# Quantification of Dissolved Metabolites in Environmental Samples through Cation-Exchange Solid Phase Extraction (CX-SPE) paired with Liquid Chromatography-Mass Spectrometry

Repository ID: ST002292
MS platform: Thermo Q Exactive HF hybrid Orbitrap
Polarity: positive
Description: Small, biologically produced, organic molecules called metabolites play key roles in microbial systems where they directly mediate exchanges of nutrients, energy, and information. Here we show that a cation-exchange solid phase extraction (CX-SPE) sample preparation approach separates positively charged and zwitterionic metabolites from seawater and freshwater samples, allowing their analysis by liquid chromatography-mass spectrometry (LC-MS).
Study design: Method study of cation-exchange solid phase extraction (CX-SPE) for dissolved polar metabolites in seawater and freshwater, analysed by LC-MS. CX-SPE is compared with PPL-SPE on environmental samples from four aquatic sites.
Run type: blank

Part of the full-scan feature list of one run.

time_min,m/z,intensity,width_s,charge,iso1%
6.87,212.165,2.2e4,12,-,-
6.87,238.108,1.9e4,8,-,-
6.87,158.097,1.8e4,11,-,-
6.88,556.661,3.9e4,5,-,-
6.88,422.203,2.6e4,28,-,-
6.88,475.297,2.1e4,7,-,-
6.88,280.170,1.9e4,13,-,-
6.88,105.034,1.7e4,9,-,-
6.90,150.113,2.9e4,124,-,-
6.90,182.118,1.7e4,15,-,-
6.91,668.157,1.1e5,9,1,31
6.91,422.185,1.1e5,86,-,-
6.91,249.124,5.9e4,107,-,-
6.91,96.058,3.1e4,186,-,-
6.91,646.175,2.8e4,18,-,-
6.91,185.038,2.4e4,9,-,-
6.91,136.076,2.3e4,63,-,-
6.91,392.192,2.3e4,8,-,-
6.91,147.056,2.0e4,10,-,-
6.91,211.932,1.9e4,5,-,-
6.93,128.107,3.1e4,30,-,-
6.93,315.158,2.5e4,7,-,-
6.93,312.145,2.2e4,7,-,-
6.93,274.165,2.1e4,13,-,-
6.96,199.079,2.7e4,40,-,-
6.96,154.050,2.5e4,43,-,-
6.98,261.955,4.4e4,13,-,-
6.98,675.106,4.2e4,13,-,-
6.98,658.079,3.4e4,13,-,-
6.98,145.986,2.9e4,51,-,-
6.98,224.092,2.2e4,22,-,-
6.98,388.197,2.2e4,7,-,-
6.98,173.071,1.9e4,11,-,-
6.99,143.082,1.4e5,4,-,-
6.99,96.056,1.4e5,4,-,-
6.99,141.114,1.4e5,4,-,-
6.99,153.077,1.4e5,5,-,-
6.99,157.097,1.3e5,4,-,-
6.99,123.056,1.3e5,4,-,-
6.99,195.088,1.3e5,4,-,-
6.99,229.119,1.3e5,40,-,-
6.99,141.066,1.3e5,4,-,-
6.99,153.103,1.2e5,6,-,-
6.99,144.077,1.2e5,4,-,-
6.99,137.108,1.2e5,4,-,-
6.99,191.129,1.1e5,3,-,-
6.99,137.071,1.1e5,4,-,-
6.99,246.135,1.1e5,4,-,-
6.99,245.114,1.1e5,4,-,-
6.99,107.061,1.0e5,4,-,-
6.99,273.147,1.0e5,4,-,-
6.99,180.109,8.9e4,6,-,-
6.99,215.104,8.9e4,5,-,-
6.99,155.082,8.5e4,6,-,-
6.99,120.056,8.4e4,7,-,-
6.99,169.097,8.4e4,4,-,-
6.99,244.119,7.8e4,4,-,-
6.99,243.135,7.5e4,5,-,-
6.99,239.150,7.1e4,4,-,-
6.99,217.108,6.7e4,6,-,-
6.99,153.066,6.4e4,18,-,-
6.99,246.145,4.6e4,21,-,-
6.99,371.092,4.3e4,54,-,-
6.99,247.167,4.0e4,7,-,-
6.99,407.050,3.9e4,11,-,-
6.99,185.129,3.8e4,52,-,-
7.01,168.069,9.6e4,48,-,-
7.01,243.044,3.4e4,8,-,-
7.01,219.043,2.2e4,7,-,-
7.01,399.972,2.0e4,23,-,-
7.01,344.229,1.5e4,7,-,-
7.02,446.991,8.9e4,12,-,-
7.02,468.973,8.8e4,13,-,-
7.02,425.009,4.8e4,9,-,-
7.02,403.027,2.9e4,7,-,-
7.02,420.053,2.4e4,5,-,-
7.02,220.133,2.4e4,23,-,-
7.02,272.152,2.3e4,15,-,-
7.02,648.000,2.2e4,7,-,-
7.02,372.962,1.9e4,8,-,-
7.02,150.092,1.8e4,5,-,-
7.04,368.050,5.1e4,11,-,-
7.04,506.206,5.0e4,76,-,-
7.04,211.296,4.8e4,45,-,-
7.04,212.899,4.6e4,41,-,-
7.04,162.113,4.6e4,21,-,-
7.04,447.692,2.4e4,20,-,-
7.04,184.170,2.1e4,6,-,-
7.05,290.073,5.8e4,13,-,-
7.05,67.030,2.1e4,20,-,-
7.05,224.128,2.0e4,6,-,-
7.07,616.265,3.4e4,96,-,-
7.07,235.108,2.6e4,70,-,-
7.07,252.123,1.9e4,15,-,-
7.07,174.113,1.6e4,11,-,-
7.09,505.222,6.6e4,60,-,-
7.09,396.169,5.5e4,117,-,-
7.09,152.071,4.4e4,62,-,-
7.09,281.150,3.8e4,105,-,-
7.09,154.086,2.4e4,25,-,-
7.09,82.053,2.3e4,8,-,-
7.10,421.201,1.1e5,120,-,-
7.10,132.102,9.0e4,27,-,-
7.10,680.061,5.3e4,15,-,-
7.10,144.102,4.9e4,23,-,-
7.10,410.184,4.0e4,109,-,-
7.10,168.029,3.5e4,7,-,-
7.10,435.087,2.5e4,10,-,-
7.10,108.081,2.2e4,11,-,-
7.10,172.097,1.8e4,15,-,-
7.12,370.075,5.9e4,21,-,-
7.12,245.121,5.9e4,28,-,-
7.12,250.942,2.7e4,36,-,-
7.12,562.613,2.7e4,4,-,-
7.12,288.145,2.5e4,36,-,-
7.12,198.113,2.1e4,36,-,-
7.12,170.129,1.8e4,6,-,-
7.12,126.055,1.7e4,7,-,-
7.13,668.157,8.8e4,10,1,37
7.13,259.100,8.7e4,21,-,-
7.13,438.180,4.5e4,53,-,-
7.13,674.109,3.9e4,14,-,-
7.13,315.158,2.7e4,20,-,-
7.13,313.144,2.5e4,47,-,-
7.13,167.082,2.5e4,27,-,-
7.13,109.102,2.4e4,35,-,-
7.13,268.155,2.1e4,7,-,-
7.13,188.071,1.8e4,8,-,-
7.15,240.123,2.5e4,17,-,-
7.15,175.098,2.2e4,5,-,-
7.15,152.107,1.9e4,8,-,-
7.15,421.234,1.8e4,7,-,-
7.16,244.154,1.7e4,8,-,-
7.18,112.062,4.0e4,17,-,-
7.18,122.060,2.8e4,50,-,-
7.18,232.137,2.7e4,29,-,-
7.18,163.087,2.5e4,68,-,-
7.18,212.258,2.3e4,6,-,-
7.18,521.217,2.1e4,7,-,-
7.18,120.081,2.1e4,12,-,-
7.18,119.090,2.0e4,10,-,-
7.18,317.171,1.9e4,22,-,-
7.18,161.096,1.9e4,19,-,-
7.18,108.056,1.7e4,6,-,-
7.19,113.084,2.8e4,24,-,-
7.19,556.661,2.7e4,7,-,-
7.19,453.190,2.5e4,49,-,-
7.19,536.166,2.0e4,12,-,-
7.19,108.045,1.8e4,8,-,-
7.19,252.123,1.7e4,8,-,-
7.21,105.045,1.2e5,12,-,-
7.21,76.076,7.7e4,19,-,-
7.21,106.066,1.9e4,9,-,-
7.21,146.118,1.9e4,16,-,-
7.23,178.058,2.9e4,18,-,-
7.23,466.991,2.3e4,18,-,-
7.23,329.171,2.2e4,7,-,-
7.23,475.297,2.0e4,13,-,-
7.23,252.940,1.9e4,20,-,-
7.23,136.076,1.9e4,23,-,-
7.23,166.050,1.8e4,16,-,-
7.23,180.113,1.7e4,7,-,-
7.24,181.034,4.5e4,14,-,-
7.24,231.106,3.9e4,25,-,-
7.24,659.288,2.3e4,22,-,-
7.24,90.056,2.1e4,12,-,-
7.24,352.260,1.8e4,11,-,-
7.24,341.104,1.6e4,7,-,-
7.26,208.097,5.3e4,44,-,-
7.26,313.144,2.3e4,24,-,-
7.26,485.116,2.3e4,13,-,-
7.26,114.067,2.3e4,11,-,-
7.26,284.197,2.3e4,9,-,-
7.26,313.996,2.1e4,5,-,-
7.27,148.097,3.9e4,28,-,-
7.27,126.055,1.9e4,7,-,-
7.27,101.108,1.7e4,16,-,-
7.27,217.107,1.6e4,7,-,-
7.29,73.066,2.7e4,21,-,-
7.29,61.068,2.4e4,31,-,-
7.29,95.050,1.9e4,4,-,-
7.30,286.249,4.1e4,292,-,-
7.30,120.056,2.8e4,15,-,-
7.30,84.081,2.8e4,22,-,-
7.30,84.045,2.6e4,30,-,-
7.32,131.163,2.8e4,139,-,-
7.32,369.102,2.4e4,17,-,-
7.32,82.053,1.7e4,5,-,-
7.34,373.234,1.4e5,18,1,23
7.34,164.071,3.6e4,27,-,-
7.34,318.301,1.5e4,7,-,-
7.35,193.095,6.7e4,100,-,-
7.35,395.217,3.7e4,27,-,-
7.35,379.172,3.4e4,26,-,-
7.35,213.160,2.3e4,38,-,-
7.35,184.108,2.1e4,13,-,-
7.35,429.279,1.9e4,11,-,-
7.37,183.113,2.9e4,29,-,-
7.37,113.060,2.2e4,5,-,-
7.37,139.076,2.1e4,7,-,-
7.37,160.108,1.9e4,7,-,-
7.37,403.190,1.8e4,6,-,-
7.40,521.217,2.3e4,6,-,-
7.40,244.118,2.2e4,10,-,-
7.40,108.056,1.9e4,11,-,-
7.41,137.071,2.3e4,14,-,-
7.41,174.113,2.3e4,13,-,-
7.41,149.014,1.9e4,10,-,-
7.41,231.123,1.6e4,8,-,-
7.43,89.108,3.3e4,96,-,-
7.43,230.129,3.1e4,29,-,-
7.43,197.063,1.9e4,16,-,-
7.43,312.144,1.7e4,7,-,-
7.44,67.030,2.6e4,6,-,-
7.44,261.160,2.6e4,13,-,-
7.46,248.140,2.8e4,21,-,-
7.46,170.118,2.2e4,9,-,-
7.46,126.055,2.0e4,6,-,-
7.46,103.956,1.9e4,5,-,-
7.48,615.263,1.0e5,141,-,-
7.48,261.121,1.9e4,12,-,-
7.49,187.127,1.5e5,178,-,-
7.49,222.149,5.6e4,25,-,-
7.49,229.155,4.7e4,16,-,-
7.49,439.211,4.5e4,23,-,-
7.49,456.156,3.6e4,25,-,-
7.49,93.035,3.1e4,140,-,-
7.49,139.018,2.4e4,15,-,-
7.49,317.171,2.3e4,8,-,-
7.49,149.060,2.1e4,6,-,-
7.51,613.246,6.7e4,150,-,-
7.51,175.098,3.1e4,22,-,-
7.51,326.160,2.8e4,10,-,-
7.51,137.107,2.8e4,14,-,-
7.51,216.096,2.7e4,44,-,-
7.51,448.164,2.7e4,9,-,-
7.51,208.170,2.6e4,26,-,-
7.51,252.940,2.2e4,6,-,-
7.51,168.102,2.0e4,6,-,-
7.51,421.234,1.7e4,8,-,-
7.52,489.046,5.8e4,14,-,-
7.52,431.385,3.3e4,9,-,-
7.52,86.097,3.2e4,59,-,-
7.52,382.201,3.0e4,56,-,-
7.52,492.237,2.6e4,16,-,-
7.52,430.021,1.9e4,19,-,-
7.54,656.254,1.2e5,64,-,-
7.54,214.126,8.0e4,162,-,-
7.54,232.062,6.7e4,129,-,-
7.54,466.991,3.3e4,12,-,-
7.54,107.071,2.8e4,42,-,-
7.54,123.081,2.8e4,113,-,-
7.54,331.202,2.6e4,26,-,-
7.54,252.123,2.2e4,9,-,-
7.55,105.045,1.3e5,5,-,-
7.55,180.382,9.3e4,11,-,-
7.55,181.645,8.5e4,11,-,-
7.55,332.139,5.0e4,9,-,-
7.55,358.163,4.6e4,48,-,-
7.55,164.092,3.8e4,15,-,-
7.55,391.190,3.5e4,43,-,-
7.55,189.020,3.4e4,80,-,-
7.55,422.203,3.2e4,62,-,-
7.55,178.987,2.9e4,124,-,-
7.55,252.025,2.9e4,12,-,-
7.55,220.133,2.8e4,10,-,-
7.55,294.134,2.6e4,34,-,-
7.55,138.055,2.6e4,21,-,-
7.55,344.228,1.8e4,11,-,-
7.57,136.994,6.0e4,14,-,-
7.57,464.993,3.3e4,94,-,-
7.57,180.832,3.1e4,14,-,-
7.57,128.107,2.9e4,15,-,-
7.57,361.016,2.9e4,8,-,-
7.57,263.095,2.9e4,14,-,-
7.57,250.942,2.8e4,15,-,-
7.57,328.202,2.4e4,7,-,-
7.57,101.108,2.3e4,9,-,-
7.57,272.152,2.1e4,28,-,-
7.57,512.505,1.9e4,4,-,-
7.58,340.620,3.7e4,27,-,-
7.58,178.108,2.6e4,30,-,-
7.58,82.053,1.9e4,28,-,-
7.58,132.056,1.9e4,23,-,-
7.60,150.965,6.7e4,13,-,-
7.60,104.969,6.4e4,16,-,-
7.60,106.948,4.1e4,18,-,-
7.60,372.961,2.6e4,9,-,-
7.60,564.259,2.5e4,27,-,-
7.60,84.045,2.2e4,16,-,-
7.62,135.011,4.8e4,9,-,-
7.62,196.097,3.9e4,58,-,-
7.62,85.040,3.2e4,18,-,-
7.62,124.040,3.2e4,91,-,-
7.62,235.914,2.7e4,29,-,-
7.62,108.927,2.1e4,6,-,-
7.63,115.948,1.4e5,13,-,-
7.63,100.937,1.0e5,18,-,-
7.63,412.390,9.9e4,6,-,-
7.63,90.917,5.3e4,16,-,-
7.63,368.601,4.3e4,27,-,-
7.63,579.688,3.9e4,29,-,-
7.63,198.186,3.8e4,20,-,-
7.63,275.104,3.7e4,116,-,-
7.63,227.701,3.6e4,13,-,-
7.63,223.977,3.1e4,130,-,-
7.63,136.019,2.7e4,10,-,-
7.63,180.160,2.6e4,36,-,-
7.63,477.226,2.4e4,6,-,-
7.63,397.398,2.3e4,37,-,-
7.63,614.249,2.3e4,19,-,-
7.63,659.288,2.3e4,20,-,-
7.65,578.275,1.4e5,150,1,37
7.65,105.045,1.1e5,7,-,-
7.65,474.145,8.5e4,19,-,-
7.65,550.709,6.9e4,27,2,43
7.65,163.001,5.3e4,15,-,-
7.65,475.144,5.2e4,11,-,-
7.65,657.256,3.8e4,40,-,-
7.65,202.993,3.5e4,18,-,-
7.65,195.113,3.5e4,78,-,-
7.65,170.118,2.9e4,97,-,-
7.65,122.060,2.2e4,5,-,-
7.65,141.963,2.0e4,8,-,-
7.66,230.048,9.4e4,15,-,-
7.66,329.280,5.1e4,54,-,-
7.66,406.204,3.4e4,168,-,-
7.66,150.092,2.9e4,13,-,-
7.66,97.065,2.7e4,62,-,-
7.66,156.102,1.8e4,14,-,-
7.68,168.063,4.7e4,12,-,-
7.68,280.121,2.5e4,12,-,-
7.68,153.074,2.5e4,11,-,-
7.68,224.092,2.4e4,10,-,-
7.68,174.113,1.9e4,8,-,-
7.70,128.071,1.1e5,19,-,-
7.70,111.044,5.6e4,19,-,-
7.70,179.118,2.2e4,32,-,-
7.70,180.113,2.0e4,6,-,-
7.71,580.190,2.5e4,6,-,-
7.71,120.081,2.2e4,9,-,-
7.71,209.129,2.1e4,8,-,-
7.71,108.081,2.0e4,5,-,-
7.73,445.667,8.6e4,104,-,-
7.73,146.081,5.9e4,20,-,-
7.73,474.646,3.1e4,29,-,-
7.73,279.160,2.6e4,89,-,-
7.74,403.234,2.4e4,11,-,-
7.74,188.128,2.2e4,19,-,-
7.74,117.103,2.1e4,7,-,-
7.74,352.260,2.1e4,8,-,-
7.74,155.082,1.9e4,17,-,-
7.74,264.123,1.8e4,6,-,-
7.76,153.102,2.3e4,17,-,-
7.76,235.913,2.2e4,17,-,-
7.76,225.123,1.5e4,7,-,-
7.79,114.055,2.9e4,10,-,-
7.79,153.066,2.4e4,54,-,-
7.79,242.095,2.4e4,14,-,-
7.79,335.159,2.2e4,6,-,-
7.79,132.066,2.1e4,10,-,-
7.79,126.086,2.1e4,25,-,-
7.79,154.086,2.0e4,8,-,-
7.80,176.139,8.0e4,18,-,-
7.80,580.688,2.3e4,12,-,-
7.80,244.177,2.0e4,6,-,-
7.80,427.155,2.0e4,11,-,-
7.82,141.066,1.0e5,17,-,-
7.82,127.050,7.2e4,15,-,-
7.82,109.040,3.4e4,16,-,-
7.82,135.055,3.0e4,10,-,-
7.82,112.040,3.0e4,17,-,-
7.82,397.398,2.2e4,9,-,-
7.82,215.036,1.9e4,7,-,-
7.84,175.098,2.1e4,6,-,-
7.84,371.229,1.9e4,9,-,-
7.85,140.034,9.0e4,15,-,-
7.85,208.133,4.6e4,21,-,-
7.85,126.055,2.5e4,33,-,-
7.85,68.050,2.5e4,36,-,-
7.85,312.144,2.0e4,9,-,-
7.85,226.211,1.9e4,24,-,-
7.85,166.059,1.8e4,10,-,-
7.85,231.106,1.8e4,10,-,-
7.87,373.234,1.4e5,10,1,23
7.87,235.108,3.1e4,48,-,-
7.87,158.081,2.6e4,104,-,-
7.87,466.991,2.2e4,10,-,-
7.87,199.079,2.1e4,26,-,-
7.87,147.055,2.0e4,9,-,-
7.87,372.962,1.8e4,10,-,-
7.87,187.144,1.8e4,12,-,-
7.87,523.232,1.6e4,10,-,-
7.88,252.138,3.7e4,84,-,-
7.88,395.216,2.8e4,12,-,-
7.88,121.029,2.3e4,18,-,-
7.88,189.074,2.1e4,33,-,-
7.88,394.190,1.9e4,6,-,-
7.88,421.049,1.8e4,10,-,-
7.88,146.118,1.7e4,8,-,-
